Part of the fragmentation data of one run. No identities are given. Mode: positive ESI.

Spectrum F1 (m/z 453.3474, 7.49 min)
strong (>30%): 99.0810 115.0744 117.0899 157.1212 177.1190 206.1397 215.1633 235.1590
medium (5-30%): 81.0301 158.1245 233.1764 262.1983 264.1798 273.1632 273.2059 293.2041 353.2310 429.2809

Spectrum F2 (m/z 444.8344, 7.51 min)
strong (>30%): 99.0808 115.0756 117.0904 157.1217 175.1330 233.1760
medium (5-30%): 81.0305 81.0683 101.0953 146.1454 157.0949 171.0921 171.1376 215.1625 273.2058 371.2412 422.3097 443.3341

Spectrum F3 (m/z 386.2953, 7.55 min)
strong (>30%): 115.1114 117.0914 175.1333 233.1728
medium (5-30%): 108.0845 115.0811 118.0945 157.1239 173.1526 231.1985 233.2126 291.2184 384.1917
weak (<5%): 97.0188 99.0801 101.0998 174.1400 176.1373

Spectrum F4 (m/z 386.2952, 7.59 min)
strong (>30%): 115.1115 117.0910 175.1339
medium (5-30%): 101.0971 108.0854 116.1162 118.0951 173.1543 233.1743 291.2173
weak (<5%): 99.0806 115.0753 135.0996 174.1191 174.1560 176.1353 234.1757 309.2240

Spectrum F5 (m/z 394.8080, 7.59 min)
strong (>30%): 115.1120 117.0911 173.1532 175.1333 233.1742
medium (5-30%): 81.0297 97.0619 99.0795 101.0951 159.1380 173.1177 174.1534 185.1316 231.1935 234.1772 291.2159 347.2825 371.2388

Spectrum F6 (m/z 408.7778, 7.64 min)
strong (>30%): 408.7783
medium (5-30%): 115.1123 116.1144 133.0867 173.1518 195.1228 391.3402 392.3367
weak (<5%): 81.0324 89.0613 174.1573 185.1319 215.1603 233.2063 289.2376 342.8602 348.2788 397.7822

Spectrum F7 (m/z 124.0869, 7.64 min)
strong (>30%): 124.0363 124.0867
medium (5-30%): 123.0798 123.0952 123.9679

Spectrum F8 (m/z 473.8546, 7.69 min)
strong (>30%): 99.0805 117.0898 157.1231
medium (5-30%): 81.0307 101.0963 115.0746 158.1266 159.1344 175.1330 177.1154 193.1432 206.1409 215.1637 233.1761 273.2024 291.2157 313.1960 429.2857

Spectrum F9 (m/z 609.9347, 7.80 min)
strong (>30%): 115.0756 117.0906 175.1327 186.1242 215.1426 233.1737 291.2228 328.7531 331.2095 331.2232 389.2476 447.2941 505.3355
medium (5-30%): 101.0951 313.1966 563.3726 601.4221 609.9298

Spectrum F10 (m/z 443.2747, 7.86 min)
strong (>30%): 118.0941 158.9667 161.0127 165.0874 173.1531 209.0114 217.0392 233.1720 247.0467 251.0535 280.1813 289.2441 310.0877 361.1598 362.1313 372.0872 434.2936 443.2805

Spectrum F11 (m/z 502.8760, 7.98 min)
strong (>30%): 99.0805 117.0916 157.1220 175.1310 215.1647
medium (5-30%): 101.0970 115.0745 158.1264 177.1193 195.1469 206.1395 233.1750 235.1582 273.2033 291.2159 429.2878 466.3133 466.8211

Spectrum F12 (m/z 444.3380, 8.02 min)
strong (>30%): 115.1119 117.0914 175.1333
medium (5-30%): 101.0959 108.0854 115.0753 118.0939 173.1534 176.1371 233.1747 291.2175 349.2604
weak (<5%): 99.0813 116.1152 145.1219 174.1557 234.1775 292.2204

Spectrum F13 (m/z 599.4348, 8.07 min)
strong (>30%): 86.0997 99.0797 117.0942 117.1121 118.0936 159.0996 160.0338 161.0211 175.1332 231.1579 233.1795 299.2556 307.1197 427.3087 466.3250 466.8299 580.4385 599.4339

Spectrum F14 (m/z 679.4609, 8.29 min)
strong (>30%): 101.0943 115.0828 117.0929 133.0824 175.1305 205.0415 217.1447 233.1796 243.1715 251.2111 256.2393 262.7043 269.7229 426.3352 436.9866 495.8554 524.4034 598.0410

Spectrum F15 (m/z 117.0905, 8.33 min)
strong (>30%): 117.1025

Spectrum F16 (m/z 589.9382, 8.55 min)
strong (>30%): 99.0802 117.0904 157.1219 206.1404 215.1649 233.1742
medium (5-30%): 81.0303 101.0974 115.0735 175.1324 177.1178 216.1653 234.1807 235.1604 273.2088 371.2412 524.3569 527.3674

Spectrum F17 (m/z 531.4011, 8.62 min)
strong (>30%): 115.1122 117.0914 173.1540 175.1334
medium (5-30%): 99.0812 101.0961 115.0753 118.0944 174.1571 176.1362 233.1758 291.2167 349.2582
weak (<5%): 108.0850 116.1164 159.1367 173.1176 231.1946

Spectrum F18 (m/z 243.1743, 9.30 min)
strong (>30%): 106.9470
medium (5-30%): 181.2574

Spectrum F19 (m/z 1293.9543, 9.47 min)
strong (>30%): 115.1110 173.1537 1293.9567
medium (5-30%): 99.0778 116.1117 117.0904 175.1305 231.1948 232.1989 233.1768 249.2053 289.2383 290.2424 291.2141 347.2798 349.2562 365.2881 464.3722

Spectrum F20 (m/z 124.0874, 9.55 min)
strong (>30%): 124.0867
medium (5-30%): 111.9840

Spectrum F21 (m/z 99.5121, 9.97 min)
strong (>30%): 85.9098 87.0055 88.0040 89.0015 93.0042 97.0104 98.0070
medium (5-30%): 82.0174 88.0902 89.0669

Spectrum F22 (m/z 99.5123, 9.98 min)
strong (>30%): 88.0032 89.0026 97.0098
medium (5-30%): 77.9992 78.9995 79.0172 87.0036 88.0193 90.0205 96.0116 97.0288 98.0099

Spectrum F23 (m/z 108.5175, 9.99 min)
strong (>30%): 77.9982 81.9364 86.0101 87.0037 94.8846 95.0318 98.0167
medium (5-30%): 83.9077 90.9471 96.0100

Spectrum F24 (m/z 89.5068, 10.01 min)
strong (>30%): 87.0040
medium (5-30%): 77.9984
weak (<5%): 79.0175 82.9972 86.0069 88.0041

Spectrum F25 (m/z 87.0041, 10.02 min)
strong (>30%): 87.0044
medium (5-30%): 77.9991

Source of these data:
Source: Homo sapiens
MS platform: maXis
Study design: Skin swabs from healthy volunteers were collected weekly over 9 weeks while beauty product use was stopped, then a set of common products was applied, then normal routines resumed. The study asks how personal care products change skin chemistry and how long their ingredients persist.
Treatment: common beauty products applied
Clinical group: healthy
Time: week 4
Material: skin swab, Armpit
Method: C18 positive ESI, maXis Q-TOF
Project: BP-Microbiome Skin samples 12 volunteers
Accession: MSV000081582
